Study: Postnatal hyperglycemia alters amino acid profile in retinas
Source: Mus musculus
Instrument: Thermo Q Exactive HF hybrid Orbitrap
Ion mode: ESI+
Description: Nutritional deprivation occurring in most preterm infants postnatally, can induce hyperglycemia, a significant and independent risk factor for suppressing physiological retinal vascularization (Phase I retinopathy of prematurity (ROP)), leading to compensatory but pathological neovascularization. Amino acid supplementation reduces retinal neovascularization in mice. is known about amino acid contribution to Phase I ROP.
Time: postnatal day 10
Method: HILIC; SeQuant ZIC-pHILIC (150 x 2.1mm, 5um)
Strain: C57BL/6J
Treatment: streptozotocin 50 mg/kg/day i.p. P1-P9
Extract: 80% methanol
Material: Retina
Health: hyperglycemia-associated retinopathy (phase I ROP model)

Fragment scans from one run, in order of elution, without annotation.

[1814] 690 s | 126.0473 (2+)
108.996   48
108.012   999

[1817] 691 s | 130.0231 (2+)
102.056   27
85.029   53
84.045   999
56.050   62

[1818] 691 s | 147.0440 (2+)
130.050   648
102.056   28
101.071   52
84.045   999
56.050   66

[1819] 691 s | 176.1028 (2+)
176.103   999
159.077   22
158.045   8
134.081   72
134.045   49
130.098   321
130.050   12
117.054   42
96.683   8
88.076   9
88.040   44
74.024   23
71.050   279
70.066   82
69.490   7
66.297   7
60.056   67

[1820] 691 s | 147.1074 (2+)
130.050   597
102.055   25
101.071   51
84.045   999
56.050   65

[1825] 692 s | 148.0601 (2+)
148.060   58
131.054   250
130.050   215
102.055   242
85.048   330
84.045   999
56.050   102

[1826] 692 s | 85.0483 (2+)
85.048   999
57.054   400
56.050   155

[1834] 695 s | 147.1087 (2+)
130.050   670
102.055   32
101.071   69
84.045   999
56.050   50

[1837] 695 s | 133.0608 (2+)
133.061   97
122.817   21
116.054   28
116.035   118
115.406   32
115.070   29
112.983   21
110.157   20
103.629   24
102.007   24
96.646   20
91.059   439
90.056   254
88.040   127
87.056   466
74.024   999
73.060   24
72.056   30
70.029   59
66.113   21
65.724   24

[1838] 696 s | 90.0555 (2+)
90.056   999
72.082   958
72.045   787
69.436   127
56.551   180

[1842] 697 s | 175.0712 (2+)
175.071   999
170.741   16
157.061   511
155.995   17
148.060   20
139.051   37
130.050   258
129.066   259
111.056   175
102.055   54
88.355   16
84.045   548
83.133   14
83.061   267
68.050   101
56.050   223

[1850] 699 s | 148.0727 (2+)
131.054   21
130.050   228
102.055   245
85.048   25
84.045   999
56.050   90

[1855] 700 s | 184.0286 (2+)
125.000   522
104.108   43
98.985   390
86.097   999
71.074   242
60.082   233
56.050   33

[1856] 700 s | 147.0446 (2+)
130.050   656
102.056   21
101.071   60
84.045   999
56.050   70

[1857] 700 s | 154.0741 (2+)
154.074   108
136.064   285
107.066   320
89.056   999
60.057   112

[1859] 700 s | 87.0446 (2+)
87.045   999
70.038   121
69.054   6
69.034   19

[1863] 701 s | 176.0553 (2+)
159.077   67
158.045   121
134.081   196
134.045   857
130.098   999
130.050   141
117.055   121
116.035   236
99.044   30
88.076   35
88.040   643
74.024   344
71.050   867
70.066   268
70.029   139
60.056   285

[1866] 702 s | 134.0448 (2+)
134.044   78
116.034   108
92.059   28
88.040   624
78.264   28
75.028   33
74.142   24
74.024   999
70.029   44
62.657   26

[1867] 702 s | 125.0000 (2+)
125.000   999
98.985   963
70.072   35
56.383   31
53.783   33
53.567   28
52.388   28

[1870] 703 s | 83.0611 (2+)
83.061   999
68.507   406

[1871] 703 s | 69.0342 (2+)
84.270   9
78.266   8
69.034   999
57.113   9
56.548   10
53.003   39

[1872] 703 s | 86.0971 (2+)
86.097   24
71.074   29
69.034   999
68.050   59

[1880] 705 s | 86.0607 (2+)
86.061   422
71.074   22
69.034   999
68.050   60

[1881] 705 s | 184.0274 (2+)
125.000   540
104.107   44
98.985   430
86.097   999
71.074   249
60.082   237
58.066   21
56.050   40

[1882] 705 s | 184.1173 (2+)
125.000   495
104.108   41
98.985   438
86.097   999
71.074   253
60.082   219
58.066   24
56.050   38

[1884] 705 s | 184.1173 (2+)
125.000   535
104.108   30
98.985   317
86.097   999
71.074   205
60.082   239
56.050   31

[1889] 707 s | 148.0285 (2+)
130.050   211
102.056   266
85.029   23
84.045   999
56.050   105

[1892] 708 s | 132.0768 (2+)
132.077   665
115.051   21
114.067   20
90.056   999
87.056   33

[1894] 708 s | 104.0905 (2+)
87.045   999
86.061   233
69.034   354
68.050   30

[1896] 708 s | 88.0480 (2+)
88.048   999
71.038   123
70.066   31
70.037   27
70.029   47
67.022   22

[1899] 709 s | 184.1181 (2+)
125.000   552
104.107   38
98.985   460
86.097   999
71.074   294
60.082   244
56.050   44

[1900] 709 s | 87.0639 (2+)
70.038   999
69.054   42
69.034   170

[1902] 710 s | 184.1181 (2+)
125.000   550
104.107   44
98.985   453
86.097   999
71.074   246
60.082   247
58.066   22
56.050   37

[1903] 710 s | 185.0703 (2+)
126.003   240
125.000   351
105.111   48
98.985   459
87.100   999
86.097   34
72.077   205
71.074   54
61.085   141
60.082   108
57.054   24

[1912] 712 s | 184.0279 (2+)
125.000   529
104.107   41
98.985   442
86.097   999
71.074   283
60.082   248
58.066   20
56.050   36

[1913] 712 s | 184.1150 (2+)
125.000   556
104.108   48
98.985   476
86.097   999
71.074   281
60.082   242
58.066   20
56.050   40

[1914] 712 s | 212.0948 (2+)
215.056   20
212.095   999
168.069   12
123.011   31
90.092   36
88.076   16
72.081   40
59.050   13
58.066   66

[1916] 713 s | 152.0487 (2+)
152.049   543
135.022   140
119.069   89
92.017   23
87.080   999
86.072   441
73.040   130
59.049   502

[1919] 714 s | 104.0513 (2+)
87.045   999
86.061   245
69.034   359
68.050   34

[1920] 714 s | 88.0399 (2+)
88.040   999
71.061   68
71.038   212
70.066   50
70.030   348
69.718   44
51.795   46

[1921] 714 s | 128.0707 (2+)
121.157   999
71.378   788

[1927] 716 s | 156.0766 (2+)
156.077   270
110.072   999
95.061   68
93.045   106
83.061   175
82.053   48
56.050   33

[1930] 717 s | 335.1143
335.115   25
184.073   999
125.000   114
98.984   51
86.097   126
71.074   34
60.081   26

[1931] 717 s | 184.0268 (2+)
125.000   526
104.107   35
98.985   404
86.097   999
71.074   240
60.082   233
58.066   21
56.050   33

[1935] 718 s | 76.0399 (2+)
83.981   25
82.791   23
76.040   999
62.656   27
51.290   23

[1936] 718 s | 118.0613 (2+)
118.061   827
101.035   621
76.040   999
73.040   340
72.056   943
58.066   20
55.030   170

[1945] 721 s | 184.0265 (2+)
125.000   537
104.108   34
98.985   434
86.097   999
71.074   263
60.082   222
58.066   21
56.050   33

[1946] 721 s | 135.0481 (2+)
135.049   140
117.038   138
114.429   98
89.043   875
88.040   381
75.028   999
75.023   137
74.024   945
71.033   123
53.653   109

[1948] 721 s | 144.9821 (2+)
164.485   36
144.982   118
128.167   34
121.967   999
99.064   55
88.357   48
86.062   33
62.930   470
59.727   35
57.081   36

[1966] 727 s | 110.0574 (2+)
93.045   258
92.047   99
92.017   37
83.061   359
81.045   45
74.036   25
63.049   999
56.549   20
56.050   92

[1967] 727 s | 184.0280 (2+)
125.000   484
104.107   37
98.985   393
86.097   999
71.074   230
60.082   228
56.050   35
